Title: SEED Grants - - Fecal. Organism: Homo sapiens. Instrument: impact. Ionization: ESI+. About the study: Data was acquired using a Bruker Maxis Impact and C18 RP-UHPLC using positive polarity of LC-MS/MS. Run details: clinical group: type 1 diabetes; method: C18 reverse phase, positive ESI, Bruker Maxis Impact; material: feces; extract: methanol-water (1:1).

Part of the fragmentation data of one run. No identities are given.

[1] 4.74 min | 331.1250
(149.0645,100);
(331.1255,83);
(105.0362,38);
(150.0692,8);
(137.1003,8);
(119.0891,7);
(95.0889,6);
(203.0663,6);
(185.1008,6);
(145.1050,5);
(257.1165,5);
(329.1922,5);
(215.0318,4);
(283.1299,4);
(179.0052,4);
(227.1432,4);
(247.0946,4);
(151.0749,4);
(251.1110,4);
(217.0825,4);
(95.0509,4);
(97.0676,4)

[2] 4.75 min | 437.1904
(435.1752,100);
(435.2831,34);
(435.2514,17);
(235.1400,10);
(377.1678,8);
(437.1862,7);
(175.1172,5);
(417.2704,4);
(317.1447,4);
(434.2704,3);
(236.1452,3);
(378.1715,2)

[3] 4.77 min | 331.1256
(149.0643,100);
(331.1248,75);
(105.0364,27);
(150.0667,13);
(177.0945,10);
(215.0330,9);
(245.0782,8);
(147.1189,6);
(263.0888,6);
(109.1025,6);
(95.0518,6);
(247.0922,6);
(175.0817,6);
(119.0904,6);
(131.0883,6);
(107.0889,6);
(105.0733,5);
(171.0376,5);
(165.1425,5);
(163.0805,5);
(163.0343,5);
(93.0726,5)

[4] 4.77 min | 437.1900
(435.1761,100);
(435.2844,45);
(435.2491,30);
(235.1398,24);
(377.1683,21);
(175.1165,14);
(437.1875,10);
(317.1456,7);
(434.2700,7);
(236.1446,6);
(378.1693,5);
(228.1371,4);
(246.1495,4);
(417.2731,4);
(125.1004,4);
(133.1055,4);
(245.1458,3);
(293.1426,3);
(157.1070,3);
(227.1324,3);
(189.1193,3);
(190.1233,3)

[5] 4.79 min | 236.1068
(189.0494,100);
(105.0370,88);
(227.0664,84);
(171.0383,55);
(209.0552,42);
(153.0270,29);
(207.0591,29);
(215.0287,25);
(201.0498,24);
(163.0800,22);
(131.0058,16);
(183.0364,16);
(215.0659,15);
(199.0726,14);
(149.0159,14);
(219.0624,14);
(197.0193,13);
(193.0422,11);
(197.0536,11);
(79.0557,10);
(190.0536,10);
(155.0428,9)

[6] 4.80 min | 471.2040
(263.0882,100);
(301.1049,77);
(261.1178,74);
(245.0772,72);
(471.2042,70);
(319.1164,35);
(227.0658,26);
(233.0851,23);
(259.0996,22);
(264.0925,10);
(283.0912,9);
(246.0828,9);
(262.1200,9);
(281.1041,8);
(245.1448,8);
(227.1345,8);
(245.0447,8);
(302.1050,8);
(355.2726,7);
(469.2470,7);
(469.2907,7);
(188.0837,5)

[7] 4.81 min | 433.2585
(227.1349,100);
(245.1460,81);
(125.0994,71);
(189.1180,45);
(171.1068,37);
(431.2530,25);
(97.1042,24);
(415.2483,21);
(431.2175,16);
(431.3099,16);
(228.1386,12);
(246.1496,11);
(397.2322,11);
(107.0887,9);
(153.0959,7);
(417.2801,7);
(83.0879,7);
(143.1106,7);
(126.1024,6);
(135.0832,6);
(416.2522,6);
(190.1205,5)

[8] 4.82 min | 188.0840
(107.0525,100);
(105.0467,17);
(181.0236,12);
(170.0741,10);
(84.9623,10);
(163.0102,9);
(141.0269,6);
(118.0305,6);
(105.0036,5);
(151.0135,5);
(109.0284,5);
(147.0859,5);
(115.0116,4);
(77.0395,4);
(153.0290,4);
(98.9886,4);
(123.0146,4);
(108.0551,4);
(144.9994,4);
(144.0376,3);
(133.0696,3);
(105.0737,3)

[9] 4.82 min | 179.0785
(107.0518,100);
(105.0469,29);
(131.0074,14);
(95.0533,12);
(163.0101,11);
(174.9926,10);
(108.0555,7);
(79.0562,6);
(109.0254,6);
(133.0198,5);
(169.0218,5);
(91.0570,5);
(98.9886,5);
(106.0388,5);
(123.0128,5);
(117.0002,4);
(151.0088,4);
(170.0724,4);
(133.0670,4);
(156.9822,4)

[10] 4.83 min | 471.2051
(471.2045,100);
(263.0886,98);
(301.1051,80);
(245.0777,71);
(261.1173,38);
(319.1166,35);
(227.0663,29);
(283.0946,13);
(302.1089,11);
(246.0817,9);
(233.0851,9);
(264.0916,9);
(259.0943,7);
(320.1200,7);
(245.1498,6);
(357.1469,6);
(281.1008,6);
(262.1235,6);
(227.1354,5);
(415.1751,5);
(241.0835,4);
(107.0530,4)

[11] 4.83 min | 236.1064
(227.0663,100);
(189.0494,70);
(105.0369,48);
(171.0384,48);
(209.0546,40);
(153.0273,22);
(207.0613,20);
(201.0504,17);
(183.0387,14);
(217.0826,11);
(107.0888,11);
(193.0448,10);
(149.0161,10);
(219.0594,9);
(197.0534,9);
(163.0798,9);
(231.0612,9);
(131.0055,8);
(175.0329,8);
(215.0680,8);
(165.0265,8);
(233.0753,8)

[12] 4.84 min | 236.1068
(227.0662,100);
(189.0499,71);
(171.0371,51);
(105.0368,40);
(201.0515,23);
(209.0564,23);
(153.0273,21);
(207.0600,20);
(131.0038,18);
(183.0377,14);
(149.0182,14);
(197.0567,11);
(215.0677,11);
(228.0706,10);
(233.0770,9);
(97.1040,8);
(193.0456,7);
(217.0806,7);
(163.0819,7);
(165.0265,7);
(215.0288,7);
(181.0570,7)

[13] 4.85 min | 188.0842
(107.0519,100);
(181.0233,14);
(163.0113,10);
(170.0730,8);
(109.0258,8);
(84.9615,6);
(105.0022,6);
(108.0547,6);
(147.0845,6);
(133.0707,5);
(95.0530,5);
(121.0681,5);
(105.0443,5);
(123.0154,5);
(183.0348,5);
(169.0193,5);
(153.0434,4);
(151.0107,4);
(133.0025,3);
(177.9995,3);
(188.0856,3);
(102.9732,3)

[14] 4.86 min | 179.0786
(107.0525,100);
(105.0441,16);
(112.9945,10);
(95.0526,10);
(77.0408,9);
(163.0125,8);
(174.9918,8);
(151.0323,7);
(121.0937,6);
(133.0224,6);
(100.0214,5);
(131.0047,5);
(151.0091,5);
(108.0568,5)

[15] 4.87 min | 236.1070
(227.0663,100);
(189.0498,84);
(171.0381,70);
(105.0374,65);
(209.0561,41);
(207.0615,26);
(153.0277,26);
(201.0501,25);
(183.0384,18);
(193.0458,18);
(199.0708,17);
(131.0061,15);
(231.0626,14);
(149.0166,14);
(215.0678,13);
(219.0624,12);
(165.0268,11);
(79.0564,11);
(233.0787,9);
(81.0723,9);
(181.0592,9);
(178.1278,9)

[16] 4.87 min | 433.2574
(227.1350,100);
(125.0995,65);
(245.1466,52);
(189.1185,42);
(171.1072,29);
(97.1037,25);
(431.2559,20);
(415.2461,19);
(228.1389,15);
(397.2322,11);
(107.0887,11);
(431.3082,10);
(246.1487,8);
(135.0842,8);
(153.0962,7);
(83.0885,6);
(190.1207,6);
(398.2412,6);
(143.1112,5);
(126.1030,5);
(416.2476,4);
(109.1039,4)

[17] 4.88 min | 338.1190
(338.1198,100);
(336.1980,58);
(263.0874,58);
(318.2527,56);
(215.0293,52);
(294.9283,40);
(273.1429,38);
(336.2595,33);
(95.0888,33);
(107.0904,31);
(205.0880,28);
(125.1014,28);
(107.0518,26);
(105.0368,25);
(259.0933,25);
(91.0595,23);
(289.1379,22);
(336.2413,22);
(93.0723,21);
(319.2741,21);
(245.0739,21);
(147.0848,20)

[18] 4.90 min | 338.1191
(338.1192,100);
(336.1959,52);
(318.2542,49);
(336.2652,38);
(215.0261,35);
(335.1942,35);
(336.2285,33);
(294.9310,23);
(318.2200,23);
(109.1040,22);
(289.1407,21);
(107.0877,21);
(203.0704,21);
(136.0808,20);
(197.0204,20);
(273.1093,20);
(319.2502,20);
(105.0369,19);
(105.0714,19);
(247.0943,19);
(211.0736,19);
(235.0907,18)

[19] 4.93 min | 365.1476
(365.1479,100);
(363.2242,83);
(247.0948,26);
(267.1029,17);
(285.1081,16);
(215.0307,13);
(197.0206,13);
(229.0824,13);
(207.1070,12);
(235.0990,12);
(135.0863,11);
(107.0901,11);
(211.0737,10);
(163.0814,10);
(349.2116,8);
(105.0374,8);
(321.2626,7);
(123.0846,7);
(259.0905,7);
(362.2791,7);
(305.1813,7);
(213.0893,7)

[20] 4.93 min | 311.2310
(235.0936,100);
(149.0646,66);
(291.2511,48);
(309.2621,47);
(217.0830,36);
(105.0361,31);
(309.2141,28);
(265.2336,22);
(81.0735,19);
(247.2234,18);
(263.2192,17);
(119.0896,17);
(151.1263,15);
(199.0700,14);
(165.1360,14);
(263.2558,14);
(293.2220,14);
(107.0891,13);
(133.1036,13);
(135.0858,12);
(109.1059,12);
(293.2711,11)

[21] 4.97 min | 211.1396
(105.0370,100);
(149.0653,68);
(95.0519,12);
(77.0416,11);
(106.0392,11);
(93.0722,8);
(84.9627,7);
(119.0888,6);
(201.0519,5);
(139.0137,5);
(150.0669,4);
(79.0582,4);
(109.0682,4);
(155.0451,3);
(159.0339,3);
(176.9856,3)

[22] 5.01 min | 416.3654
(416.3655,100);
(161.1380,24);
(398.3533,18);
(295.1521,18);
(273.2325,17);
(387.2223,14);
(255.2188,14);
(147.1204,8);
(166.0946,8);
(247.0921,7);
(274.2357,7);
(256.2212,7);
(369.2086,7);
(233.0832,5);
(229.0818,5);
(261.1158,5);
(135.1209,4);
(109.1037,4);
(227.1349,4);
(230.1281,4);
(277.1491,4);
(399.3548,4)

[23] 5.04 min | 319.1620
(319.1610,100);
(197.1215,17);
(317.1807,11);
(105.0395,10);
(261.1153,9);
(150.0701,9);
(179.0070,8);
(159.1257,6);
(117.0737,6);
(215.0275,6);
(149.0622,6);
(217.0483,6);
(317.1465,6);
(201.0483,6);
(209.0726,5);
(106.0772,5);
(159.0960,5);
(219.0629,5);
(151.0731,5);
(203.0629,5);
(221.1017,5)

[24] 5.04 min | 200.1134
(109.0560,100);
(200.1137,33);
(176.9860,25);
(174.9895,24);
(108.0465,15);
(106.0686,13);
(107.0759,10);
(185.0905,8);
(194.9984,6);
(158.9751,6);
(156.9772,6);
(110.0596,4);
(80.0507,4);
(167.0783,4);
(175.0314,3);
(155.0940,3);
(152.0363,3);
(106.9955,3);
(140.9655,3);
(129.0758,3);
(105.0486,3);
(165.0791,3)

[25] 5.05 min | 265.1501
(249.1527,100);
(265.1508,98);
(215.0265,40);
(144.9984,36);
(133.0720,36);
(229.0832,34);
(197.0186,33);
(163.0095,31);
(109.1017,29);
(105.0717,28);
(98.9897,26);
(245.0772,26);
(203.0648,23);
(263.0886,23);
(199.0758,23);
(259.0915,23);
(215.0678,22);
(189.0527,21);
(121.1047,20);
(147.0828,20);
(247.0986,20);
(157.0323,20)

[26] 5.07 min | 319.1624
(319.1625,100);
(197.1199,14);
(215.0318,9);
(261.1208,7);
(149.0643,6);
(215.0673,5);
(317.1889,5);
(150.0660,4);
(95.0886,4);
(303.1892,4);
(105.0360,4);
(317.2376,4);
(163.0252,4);
(199.0692,4)

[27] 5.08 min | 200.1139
(109.0556,100);
(200.1140,35);
(108.0466,20);
(174.9892,18);
(176.9867,17);
(107.0748,16);
(106.0693,11);
(158.9757,7);
(194.9959,6);
(140.9656,5);
(185.0879,4);
(110.0602,4);
(156.9775,4);
(105.0486,3);
(80.0521,3);
(138.9674,3);
(181.0984,3);
(167.0814,2)

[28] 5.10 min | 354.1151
(147.1216,100);
(133.1060,98);
(135.1217,98);
(354.1150,97);
(109.1057,93);
(161.1388,76);
(107.0893,65);
(81.0732,65);
(95.0881,64);
(119.0887,64);
(215.1886,63);
(175.1546,58);
(121.1058,51);
(105.0738,50);
(149.1371,47);
(352.2254,46);
(145.1056,38);
(173.1389,38);
(93.0727,36);
(351.2286,36);
(247.1777,35);
(201.1715,34)

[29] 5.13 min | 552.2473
(413.2506,100);
(529.2317,98);
(511.2213,81);
(493.2099,65);
(431.2611,45);
(530.2348,34);
(547.2421,29);
(414.2508,28);
(395.2386,28);
(512.2237,23);
(494.2130,20);
(549.3173,19);
(335.1949,16);
(397.2834,15);
(432.2634,14);
(449.2728,13);
(549.3883,12);
(531.2335,12);
(548.2452,9);
(396.2438,8);
(550.3928,7);
(550.3287,7)

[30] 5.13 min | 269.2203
(267.1652,100);
(249.1501,22);
(237.1084,20);
(215.0305,14);
(105.0376,10);
(149.0668,10);
(219.0978,10);
(248.1325,9);
(197.0182,9);
(81.0737,8);
(97.1022,7);
(189.0504,7);
(207.0628,7);
(179.0094,6);
(97.0681,6);
(93.0730,6);
(131.0906,6);
(255.1235,6);
(205.1106,6);
(238.1174,6);
(91.0555,5);
(119.0879,5)

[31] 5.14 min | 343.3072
(240.2408,100);
(105.0366,15);
(241.2442,13);
(163.0804,12);
(183.1795,5);
(95.0894,4);
(109.1057,2)

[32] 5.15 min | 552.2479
(529.2322,100);
(413.2499,91);
(511.2195,80);
(493.2081,66);
(431.2616,39);
(395.2383,31);
(530.2344,28);
(547.2432,27);
(414.2534,26);
(512.2242,22);
(494.2130,21);
(549.3277,16);
(549.3923,15);
(397.2860,15);
(335.1964,14);
(449.2731,13);
(432.2638,10);
(548.2473,9);
(550.3322,9);
(396.2438,9);
(513.2256,7);
(357.2900,7)

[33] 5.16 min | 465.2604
(463.2800,100);
(465.2645,81);
(245.0862,60);
(462.2705,23);
(249.1218,16);
(462.3084,14);
(149.0629,14);
(251.1344,12);
(95.0881,12);
(355.2729,12);
(261.1210,11);
(246.0894,11);
(267.1671,9);
(347.1871,9);
(445.2662,8);
(117.0746,8);
(237.1073,8);
(151.0813,7);
(166.0964,7);
(233.0803,7);
(333.1933,7);
(405.2337,7)

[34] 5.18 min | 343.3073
(240.2408,100);
(105.0370,15);
(163.0812,13);
(241.2462,12);
(183.1817,4);
(95.0882,3);
(245.0803,2)

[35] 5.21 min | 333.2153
(149.0645,100);
(165.0604,40);
(105.0369,37);
(121.0327,26);
(333.2156,24);
(150.0694,13);
(317.2218,9);
(95.0902,7);
(195.1079,6);
(331.1643,6);
(166.0628,5);
(215.0286,5);
(331.2084,4);
(93.0735,4);
(247.0937,4);
(125.0984,4);
(107.0892,4);
(121.1059,4);
(225.1317,3);
(81.0723,3);
(312.9431,3);
(171.1242,3)

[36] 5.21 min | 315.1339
(149.0651,100);
(105.0371,49);
(150.0687,13);
(95.0894,5);
(106.0394,3);
(107.0900,3);
(231.0629,3);
(180.1048,3);
(215.0290,3);
(121.1061,3);
(231.0247,2);
(93.0714,2);
(135.0849,2);
(109.1022,2)

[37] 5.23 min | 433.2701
(433.2709,100);
(431.2643,39);
(335.1982,12);
(109.1037,8);
(417.2701,7);
(430.3022,7);
(233.0849,7);
(245.1461,6);
(189.1228,6);
(261.1122,6);
(125.1004,6);
(317.1827,5);
(336.1990,5);
(171.1112,5);
(97.1056,4);
(245.0816,4);
(215.0294,4);
(416.2546,4);
(351.1876,4);
(415.2542,4);
(249.1554,4);
(227.1367,4)

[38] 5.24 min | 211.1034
(105.0373,100);
(149.0642,52);
(106.0394,10);
(95.0518,9);
(84.9618,7);
(150.0700,5);
(173.0544,4);
(145.0216,4);
(117.0734,4);
(153.0279,4);
(167.0454,4);
(135.0830,3);
(179.0206,3);
(189.0499,3)

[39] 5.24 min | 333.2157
(149.0653,100);
(165.0609,36);
(105.0370,27);
(333.2134,24);
(121.0325,18);
(150.0683,15);
(317.2208,10);
(180.1070,8);
(195.1060,8);
(125.1002,7);
(121.1060,6);
(215.0303,5);
(197.0171,5);
(247.0986,4);
(161.1056,4);
(91.0577,4);
(331.2135,4);
(249.1133,4);
(93.0755,4);
(181.1122,4);
(235.0986,4);
(97.1060,3)

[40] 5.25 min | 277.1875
(277.1880,100);
(234.9608,28);
(275.2877,12);
(107.0879,5);
(84.9643,4);
(216.9475,4);
(93.0751,4);
(215.0336,4);
(88.0791,4);
(252.9733,4);
(119.0909,4);
(95.0520,4);
(207.0638,3);
(215.0698,3);
(198.9340,3);
(189.0611,3);
(171.0383,3);
(274.2908,3);
(233.0835,3);
(95.0862,3);
(185.0573,3);
(257.2781,3)

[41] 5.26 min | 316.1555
(149.0649,100);
(180.1087,38);
(105.0371,32);
(314.3525,26);
(240.0645,12);
(150.0681,11);
(222.0528,9);
(124.0796,8);
(258.0765,7);
(158.1964,5);
(181.1120,5);
(121.0960,4);
(106.0400,4);
(196.0705,4);
(204.0379,4);
(241.0705,4);
(214.0850,3);
(245.0761,3);
(81.0719,3);
(166.0925,3);
(242.0798,2);
(138.0984,2)

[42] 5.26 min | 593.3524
(180.1085,100);
(303.1814,62);
(343.1775,15);
(304.1847,13);
(468.2648,13);
(181.1118,11);
(344.1847,11);
(124.0802,8);
(591.3400,5);
(469.2689,4);
(529.2307,4);
(593.3521,4);
(511.2205,2)

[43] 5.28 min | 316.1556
(149.0654,100);
(180.1088,49);
(105.0370,43);
(314.3529,23);
(240.0629,20);
(124.0807,13);
(222.0518,12);
(150.0675,11);
(181.1129,6);
(258.0752,6);
(196.0740,6);
(204.0390,6);
(224.0664,5);
(242.0774,4);
(138.0970,4);
(106.0397,4);
(202.2238,4);
(121.0920,3);
(215.0290,3);
(166.0913,3);
(227.0653,3);
(136.1184,2)

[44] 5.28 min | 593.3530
(180.1085,100);
(303.1816,57);
(343.1781,14);
(304.1843,12);
(468.2656,11);
(181.1113,11);
(344.1839,9);
(124.0798,5);
(469.2659,4);
(593.3564,3);
(591.3411,3);
(529.2333,2)

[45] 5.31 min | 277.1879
(277.1873,100);
(234.9611,15);
(95.0892,5);
(81.0726,4);
(235.9602,3);
(252.9701,3);
(91.0583,2);
(231.1053,2);
(105.0756,2);
(275.2877,2);
(215.0324,2);
(216.9528,2);
(105.0374,2);
(245.0795,2);
(107.0889,2);
(119.0883,2);
(79.0566,2);
(171.0425,2);
(203.0668,2);
(253.9750,2);
(94.0776,2);
(194.1176,2)

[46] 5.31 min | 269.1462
(267.1657,100);
(249.1578,25);
(215.0311,11);
(207.0604,9);
(97.0682,7);
(197.0197,7);
(250.1534,7);
(177.0491,6);
(111.0844,6);
(128.9911,6);
(105.0363,6);
(247.0948,6);
(81.0737,5);
(158.0467,5);
(110.9793,5);
(183.0472,5);
(109.1063,5);
(149.0610,5);
(171.0396,5);
(185.0667,5);
(123.0477,5);
(173.0162,5)

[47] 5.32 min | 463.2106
(463.2113,100);
(347.1224,14);
(461.2699,12);
(461.3026,11);
(348.1292,4);
(233.0874,4);
(261.1180,4);
(461.2274,4);
(180.1063,3);
(460.2856,3);
(263.0949,2);
(145.1054,2);
(107.0881,2);
(345.2106,2);
(243.0933,2);
(209.1210,1);
(249.1129,1);
(267.1697,1);
(251.1354,1);
(131.0895,1);
(149.1024,1);
(365.1511,1)

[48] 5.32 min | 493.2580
(491.3141,100);
(491.2805,63);
(493.2610,53);
(490.3064,21);
(180.1077,17);
(249.1554,10);
(233.0874,9);
(417.2784,7);
(279.1706,7);
(95.0896,7);
(433.2694,7);
(261.1194,6);
(335.1924,6);
(121.1066,6);
(107.0874,6);
(347.1406,6);
(207.1453,5);
(357.2945,5);
(223.0947,5);
(145.1042,5);
(268.1615,5);
(403.1609,5)

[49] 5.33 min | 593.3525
(180.1086,100);
(303.1813,48);
(181.1120,11);
(343.1779,10);
(304.1847,9);
(124.0800,6);
(344.1835,6);
(468.2657,5);
(470.2797,3);
(345.1896,3)

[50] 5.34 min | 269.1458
(267.1667,100);
(249.1558,27);
(105.0374,14);
(197.0214,10);
(91.0570,10);
(81.0738,9);
(95.0901,8);
(215.0315,8);
(250.1535,7);
(149.0646,7);
(229.0834,6);
(161.0121,6);
(173.1041,6);
(149.1022,6);
(105.0734,5);
(171.0379,5);
(145.1046,5);
(148.0567,5);
(267.1270,5);
(165.0137,5);
(227.0691,5);
(121.1057,5)

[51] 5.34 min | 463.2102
(463.2102,100);
(347.1230,18);
(461.2983,11);
(461.2660,10);
(348.1250,6);
(243.0915,5);
(261.1205,4);
(180.1044,3);
(233.0850,3);
(460.3418,3);
(149.0686,3);
(443.2843,2);
(460.3084,2);
(145.1051,2);
(461.3521,2);
(153.1343,2);
(245.0798,1);
(95.0894,1);
(341.1699,1);
(125.1003,1);
(321.1447,1);
(223.1014,1)

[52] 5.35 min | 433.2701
(433.2710,100);
(431.2533,24);
(431.2966,10);
(335.1943,7);
(389.2360,6);
(233.0855,6);
(180.1070,5);
(415.2623,4);
(430.3023,4);
(139.0558,4);
(217.0907,3);
(413.2826,3);
(430.2750,3);
(93.0753,3);
(417.2692,3);
(137.0592,3);
(191.1125,3);
(125.1017,3);
(413.2460,3);
(371.2228,3);
(291.1672,2);
(145.1043,2)

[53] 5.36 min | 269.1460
(267.1665,100);
(249.1563,28);
(269.1455,18);
(219.0613,15);
(215.0306,15);
(81.0742,12);
(147.0015,12);
(110.9790,10);
(145.1067,10);
(95.0896,9);
(93.0734,8);
(267.1310,8);
(205.0492,8);
(147.0840,7);
(237.0817,7);
(197.0185,7);
(128.9923,7);
(237.1577,7);
(79.0582,6);
(131.0060,6);
(121.1062,6);
(91.0575,6)

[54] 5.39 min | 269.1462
(267.1677,100);
(249.1565,37);
(269.1465,24);
(219.0642,15);
(149.0646,15);
(201.0492,12);
(197.0195,12);
(93.0744,12);
(95.0898,10);
(179.0128,10);
(171.0372,9);
(144.9846,8);
(221.0803,8);
(105.0377,7);
(167.0658,7);
(147.0038,7);
(131.0410,7);
(165.0131,7);
(110.9777,6);
(125.0650,6);
(149.0390,6);
(133.1086,6)

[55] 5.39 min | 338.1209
(180.1085,100);
(336.2342,54);
(338.1206,41);
(242.0790,38);
(240.0633,36);
(224.0666,24);
(335.2300,21);
(319.2879,15);
(215.0284,15);
(206.0569,14);
(181.1103,14);
(258.0765,14);
(124.0811,12);
(138.0966,10);
(222.0514,10);
(107.0897,9);
(303.1794,9);
(245.0806,9);
(211.0735,8);
(221.1201,8);
(320.2876,8);
(220.1020,7)

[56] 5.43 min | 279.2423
(277.1866,100);
(95.0884,19);
(81.0735,11);
(133.1066,10);
(93.0726,10);
(107.0896,9);
(109.1050,8);
(135.1192,8);
(105.0740,8);
(135.0859,7);
(149.1393,7);
(277.1482,6);
(105.0398,6);
(201.0490,6);
(147.1219,6);
(79.0576,6);
(197.0174,5);
(173.1368,5);
(197.0601,5);
(131.0902,5);
(219.0581,4);
(98.9795,4)

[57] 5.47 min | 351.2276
(351.2270,100);
(335.2032,23);
(349.2118,21);
(291.2045,11);
(333.3059,8);
(331.1982,7);
(95.0883,6);
(245.0787,5);
(263.0903,5);
(227.0674,5);
(121.1056,5);
(157.1077,4);
(247.0927,4);
(336.2106,4);
(109.0696,4);
(109.1055,4);
(207.0621,4);
(163.0815,4);
(203.0638,4);
(209.0846,4);
(333.2131,4);
(133.0686,4)

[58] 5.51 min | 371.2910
(371.2919,100);
(369.2739,10);
(353.2146,9);
(335.1993,5);
(245.0816,4);
(149.0654,4);
(93.0741,3);
(109.1054,3);
(263.0898,3);
(247.0951,3);
(354.2188,3);
(369.2417,3);
(301.1468,3);
(179.1105,3);
(301.1757,2);
(255.0996,2);
(215.0331,2);
(149.1373,2);
(229.1491,2);
(229.0822,2);
(300.1658,2);
(357.2186,2)

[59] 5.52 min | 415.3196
(415.3186,100);
(353.2129,18);
(413.3025,14);
(335.2042,8);
(371.2225,8);
(413.2432,6);
(354.2178,5);
(245.0786,3);
(372.2254,3);
(385.2079,3);
(119.0896,2);
(263.0917,2);
(367.1949,2);
(336.2037,2);
(397.3065,2);
(317.1928,2);
(231.0664,2);
(389.2357,2);
(373.2393,1);
(137.1000,1);
(93.0701,1);
(105.0736,1)

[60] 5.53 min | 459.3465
(459.3469,100);
(457.3316,10);
(457.2751,5);
(261.1205,3);
(245.0796,2);
(247.0980,2);
(233.0820,2);
(81.0731,1);
(371.2265,1);
(197.0212,1);
(125.1005,1);
(262.1242,1);
(149.0646,1);
(263.0914,1);
(95.0895,1);
(107.0890,1);
(301.1107,1);
(441.2898,1);
(353.2092,1);
(441.3405,1);
(456.3110,1);
(109.1046,1)
